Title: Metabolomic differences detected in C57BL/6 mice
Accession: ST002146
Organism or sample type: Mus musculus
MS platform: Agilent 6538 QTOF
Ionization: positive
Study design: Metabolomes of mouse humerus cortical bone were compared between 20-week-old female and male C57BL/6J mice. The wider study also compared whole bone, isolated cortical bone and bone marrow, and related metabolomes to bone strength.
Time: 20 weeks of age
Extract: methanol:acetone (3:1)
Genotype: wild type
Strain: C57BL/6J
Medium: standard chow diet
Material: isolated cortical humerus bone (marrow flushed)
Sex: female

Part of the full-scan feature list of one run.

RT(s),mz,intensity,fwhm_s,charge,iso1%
425,274.669,2.0e3,10,-,-
425,226.158,2.0e3,8,-,-
427,623.864,5.4e3,8,2,64
427,468.303,4.5e3,8,-,-
427,141.957,4.5e3,10,-,-
427,530.351,3.6e3,7,-,-
427,634.331,3.0e3,8,-,-
427,226.948,1.6e3,34,-,-
427,490.283,1.5e3,5,-,-
427,158.959,1.4e3,30,-,-
427,758.569,1.3e3,11,-,-
428,425.224,6.4e3,7,-,-
428,427.824,2.6e3,38,-,-
428,160.947,2.2e3,26,-,-
428,149.940,1.4e3,14,-,-
430,220.100,3.5e3,26,-,-
430,506.353,3.3e3,10,-,-
430,268.638,1.6e3,7,-,-
430,127.971,1.5e3,35,-,-
431,198.121,3.0e3,18,-,-
431,116.951,2.2e3,14,-,-
431,108.957,1.9e3,19,-,-
431,129.929,1.8e3,40,-,-
431,236.076,1.5e3,25,-,-
431,566.309,1.4e3,10,-,-
431,633.333,1.4e3,12,-,-
432,453.164,2.5e3,44,-,-
432,146.064,1.6e3,25,-,-
432,176.136,1.4e3,16,-,-
434,426.315,2.8e3,61,-,-
435,220.860,2.2e3,16,-,-
435,116.102,1.9e3,18,-,-
435,121.964,1.5e3,30,-,-
436,427.321,3.4e3,50,-,-
436,226.152,3.1e3,37,-,-
436,116.106,1.8e3,14,-,-
436,154.129,1.5e3,37,-,-
436,289.119,1.4e3,20,-,-
438,144.990,1.6e3,10,-,-
438,243.893,1.5e3,59,-,-
439,439.900,7.4e3,7,-,-
439,645.875,4.8e3,7,2,41
439,440.571,2.5e3,8,-,-
439,301.134,1.2e3,7,-,-
439,758.560,1.2e3,20,-,-
440,115.960,6.7e3,45,-,-
440,174.148,3.4e3,15,-,-
440,426.818,1.8e3,26,-,-
442,104.954,2.7e3,71,-,-
442,226.158,2.2e3,11,-,-
442,655.340,1.8e3,10,2,44
442,245.095,1.6e3,29,-,-
442,154.899,1.5e3,14,-,-
442,161.101,1.4e3,16,-,-
442,135.102,1.2e3,12,-,-
442,172.130,1.2e3,8,-,-
443,175.118,3.0e3,44,-,-
443,206.885,2.3e3,57,-,-
443,515.211,1.7e3,20,-,-
443,437.190,1.4e3,63,-,-
443,238.863,1.2e3,7,-,-
445,295.188,2.5e3,34,-,-
445,426.810,1.9e3,14,-,-
445,837.666,1.7e3,18,-,-
446,111.940,8.0e3,15,-,-
446,193.923,2.4e3,44,-,-
446,412.173,2.3e3,22,-,-
446,223.873,1.6e3,33,-,-
446,179.909,1.3e3,15,-,-
446,196.855,1.2e3,25,-,-
447,204.884,7.1e3,76,-,-
447,214.136,3.6e3,146,-,-
447,211.846,1.3e3,18,-,-
447,224.857,1.2e3,5,-,-
449,143.995,6.5e3,102,-,-
449,142.974,5.5e3,133,-,-
449,282.897,2.2e3,11,-,-
449,194.854,2.0e3,33,-,-
449,734.557,2.0e3,33,-,-
449,292.869,1.6e3,15,-,-
449,180.885,1.5e3,40,-,-
449,782.559,1.5e3,11,-,-
449,425.303,1.2e3,25,-,-
449,331.843,1.2e3,14,-,-
450,670.365,7.9e3,8,2,78
450,139.104,3.0e3,12,-,-
450,117.957,2.7e3,35,-,-
450,149.935,2.2e3,98,-,-
450,678.357,1.8e3,7,-,-
450,138.965,1.4e3,18,-,-
450,677.361,1.3e3,11,2,76
451,667.891,2.9e3,5,2,72
451,130.998,2.2e3,31,-,-
451,787.655,2.2e3,15,-,-
451,321.815,1.5e3,8,-,-
451,196.850,1.5e3,14,-,-
451,157.895,1.3e3,30,-,-
453,162.916,6.2e3,90,-,-
453,174.874,5.4e3,71,-,-
453,413.806,1.6e3,53,-,-
453,334.841,1.6e3,20,-,-
453,151.935,1.5e3,27,-,-
453,210.850,1.4e3,15,-,-
453,399.763,1.3e3,15,-,-
453,399.291,1.2e3,14,-,-
455,221.874,3.1e3,61,-,-
455,222.854,2.1e3,40,-,-
455,216.918,1.4e3,10,-,-
457,123.962,5.1e3,53,-,-
457,140.915,3.9e3,83,-,-
457,159.965,1.9e3,57,-,-
457,308.841,1.9e3,20,-,-
457,121.964,1.5e3,67,-,-
457,150.933,1.5e3,37,-,-
457,191.856,1.5e3,29,-,-
457,186.898,1.3e3,22,-,-
457,179.904,1.2e3,5,-,-
457,133.072,1.2e3,63,-,-
458,217.103,4.2e3,42,-,-
458,256.902,3.3e3,91,-,-
458,232.886,3.2e3,72,-,-
458,132.928,1.9e3,82,-,-
458,699.369,1.3e3,10,-,-
458,386.859,1.2e3,14,-,-
460,125.984,4.1e3,87,-,-
460,197.891,2.6e3,60,-,-
460,413.304,2.5e3,53,-,-
460,144.927,2.2e3,14,-,-
460,184.883,1.8e3,46,-,-
461,115.960,7.2e3,23,-,-
462,469.252,6.9e3,7,3,82
462,692.378,6.3e3,10,2,77
462,689.901,2.1e3,7,-,-
462,198.121,1.8e3,23,-,-
462,467.596,1.7e3,7,3,74
462,161.101,1.7e3,19,-,-
462,788.671,1.5e3,15,-,-
462,837.676,1.4e3,16,-,-
464,292.875,2.3e3,22,-,-
464,335.860,1.7e3,68,-,-
465,453.164,1.7e3,11,-,-
465,470.254,1.5e3,8,-,-
466,288.918,2.5e3,188,-,-
466,246.857,1.9e3,154,-,-
466,787.665,1.7e3,16,-,-
466,116.102,1.6e3,16,-,-
466,278.886,1.2e3,12,-,-
466,289.119,1.2e3,14,-,-
469,220.880,4.4e3,56,-,-
469,195.875,1.6e3,23,-,-
469,337.097,1.3e3,18,-,-
469,127.971,1.2e3,11,-,-
469,325.833,1.2e3,54,-,-
470,231.905,6.6e3,93,-,-
470,110.067,6.1e3,65,-,-
470,178.884,4.5e3,61,-,-
470,226.152,2.6e3,54,-,-
470,266.874,1.5e3,8,-,-
470,426.818,1.4e3,12,-,-
472,272.873,2.1e3,95,-,-
472,482.605,1.8e3,7,-,-
472,711.915,1.4e3,8,-,-
473,238.997,8.0e3,26,-,-
473,120.933,6.6e3,12,-,-
473,484.256,6.1e3,7,3,45
473,714.394,4.0e3,8,-,-
473,318.871,3.7e3,59,-,-
473,295.188,1.9e3,12,-,-
473,254.965,1.7e3,33,-,-
473,234.880,1.6e3,44,-,-
473,218.905,1.6e3,34,-,-
473,259.108,1.2e3,68,-,-
475,189.134,1.5e3,26,-,-
475,161.106,1.4e3,12,-,-
476,108.957,4.4e3,26,-,-
476,166.128,3.5e3,87,-,-
476,193.923,2.5e3,8,-,-
476,282.902,2.1e3,64,-,-
476,266.880,1.7e3,10,-,-
476,196.855,1.3e3,12,-,-
477,223.030,3.2e3,19,-,-
477,322.946,1.8e3,12,-,-
477,338.919,1.6e3,18,-,-
477,216.918,1.4e3,15,-,-
477,809.641,1.3e3,20,-,-
479,132.063,1.4e3,57,-,-
480,245.013,4.4e3,29,-,-
480,453.164,1.7e3,49,-,-
480,101.114,1.2e3,19,-,-
481,111.940,6.8e3,29,-,-
481,176.889,1.4e3,20,-,-
481,150.933,1.4e3,19,-,-
483,222.854,1.4e3,20,-,-
483,156.074,1.4e3,59,-,-
484,736.406,3.3e3,8,2,69
484,324.886,1.7e3,94,-,-
485,197.886,2.2e3,10,-,-
485,496.951,1.9e3,8,3,70
485,151.126,1.4e3,33,-,-
487,115.956,6.5e3,20,-,-
